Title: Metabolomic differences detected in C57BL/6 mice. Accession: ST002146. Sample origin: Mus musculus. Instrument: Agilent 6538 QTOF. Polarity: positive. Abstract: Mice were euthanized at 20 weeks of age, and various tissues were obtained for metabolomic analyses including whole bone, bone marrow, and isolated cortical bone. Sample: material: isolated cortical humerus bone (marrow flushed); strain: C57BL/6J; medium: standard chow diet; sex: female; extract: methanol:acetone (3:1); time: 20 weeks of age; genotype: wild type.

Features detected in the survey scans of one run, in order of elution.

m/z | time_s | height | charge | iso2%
547.116 | 82 | 4.5e3 | - | -
210.109 | 82 | 4.0e3 | - | -
238.138 | 82 | 4.0e3 | - | -
550.244 | 82 | 3.7e3 | - | -
180.095 | 82 | 3.5e3 | - | -
432.093 | 82 | 2.9e3 | - | -
615.483 | 82 | 2.9e3 | - | -
315.137 | 82 | 2.7e3 | - | -
376.214 | 82 | 2.6e3 | - | -
295.147 | 82 | 2.5e3 | - | -
326.210 | 83 | 9.6e3 | - | -
428.364 | 83 | 8.4e3 | - | -
344.254 | 83 | 7.0e3 | - | -
329.150 | 83 | 4.4e3 | - | -
144.099 | 83 | 4.2e3 | - | -
678.466 | 83 | 4.1e3 | - | -
162.008 | 83 | 4.0e3 | - | -
194.161 | 83 | 3.6e3 | - | -
190.121 | 83 | 3.5e3 | - | -
434.105 | 83 | 3.2e3 | - | -
196.128 | 83 | 2.9e3 | - | -
506.165 | 83 | 2.8e3 | - | -
657.291 | 83 | 2.7e3 | - | -
456.093 | 83 | 2.5e3 | - | -
273.051 | 85 | 9.1e3 | - | -
498.021 | 85 | 8.0e3 | - | -
719.348 | 85 | 7.6e3 | - | -
686.534 | 85 | 6.3e3 | 1 | -
535.119 | 85 | 6.0e3 | - | -
532.130 | 85 | 5.4e3 | - | -
175.012 | 85 | 4.7e3 | - | -
675.326 | 85 | 4.4e3 | - | -
189.982 | 85 | 3.9e3 | - | -
145.044 | 85 | 3.5e3 | - | -
349.156 | 85 | 3.2e3 | - | -
379.134 | 85 | 3.1e3 | - | -
343.042 | 85 | 3.0e3 | - | -
762.530 | 85 | 2.8e3 | - | -
534.106 | 86 | 1.0e4 | - | -
667.459 | 86 | 9.5e3 | - | -
370.235 | 86 | 8.2e3 | 1 | -
458.071 | 86 | 7.9e3 | - | -
706.108 | 86 | 7.1e3 | - | -
776.568 | 86 | 5.9e3 | 1 | -
251.060 | 86 | 4.9e3 | - | -
328.230 | 86 | 4.9e3 | - | -
530.126 | 86 | 4.7e3 | - | -
616.459 | 86 | 4.6e3 | - | -
609.089 | 86 | 4.4e3 | - | -
613.044 | 86 | 4.2e3 | - | -
529.142 | 86 | 3.9e3 | - | -
500.018 | 86 | 3.1e3 | - | -
231.969 | 86 | 3.0e3 | - | -
658.505 | 86 | 2.8e3 | - | -
567.120 | 86 | 2.8e3 | - | -
481.200 | 86 | 2.8e3 | - | -
637.383 | 86 | 2.4e3 | - | -
498.014 | 87 | 8.8e3 | - | -
311.198 | 87 | 8.0e3 | - | -
297.086 | 87 | 6.1e3 | - | -
288.062 | 87 | 5.7e3 | - | -
229.101 | 87 | 4.8e3 | - | -
742.108 | 87 | 4.6e3 | - | -
764.539 | 87 | 3.8e3 | - | -
260.122 | 87 | 3.3e3 | - | -
494.063 | 87 | 3.2e3 | - | -
704.123 | 87 | 2.5e3 | - | -
769.461 | 87 | 1.9e3 | - | -
628.336 | 89 | 1.0e4 | - | -
569.101 | 89 | 6.2e3 | - | -
857.133 | 89 | 5.6e3 | 1 | -
517.107 | 89 | 5.2e3 | - | -
305.009 | 89 | 4.7e3 | - | -
476.057 | 89 | 4.2e3 | - | -
349.176 | 89 | 4.0e3 | - | -
382.990 | 89 | 3.7e3 | - | -
146.115 | 89 | 3.1e3 | - | -
740.526 | 89 | 2.9e3 | - | -
760.112 | 89 | 2.8e3 | - | -
681.250 | 89 | 2.6e3 | - | -
374.012 | 89 | 2.3e3 | - | -
764.068 | 89 | 2.1e3 | - | -
855.150 | 89 | 1.9e3 | - | -
591.080 | 90 | 9.7e3 | 1 | -
301.122 | 90 | 9.4e3 | - | -
341.113 | 90 | 5.9e3 | - | -
401.051 | 90 | 4.8e3 | - | -
722.495 | 90 | 3.7e3 | - | -
424.063 | 90 | 2.9e3 | - | -
720.123 | 90 | 2.7e3 | - | -
567.253 | 90 | 2.3e3 | - | -
972.158 | 90 | 2.0e3 | - | -
257.097 | 91 | 8.3e3 | - | -
414.266 | 91 | 6.1e3 | - | -
101.058 | 91 | 5.8e3 | - | -
727.449 | 91 | 5.4e3 | 1 | -
240.176 | 91 | 4.1e3 | - | -
691.454 | 91 | 3.4e3 | - | -
131.161 | 91 | 2.9e3 | - | -
707.116 | 91 | 2.5e3 | - | -
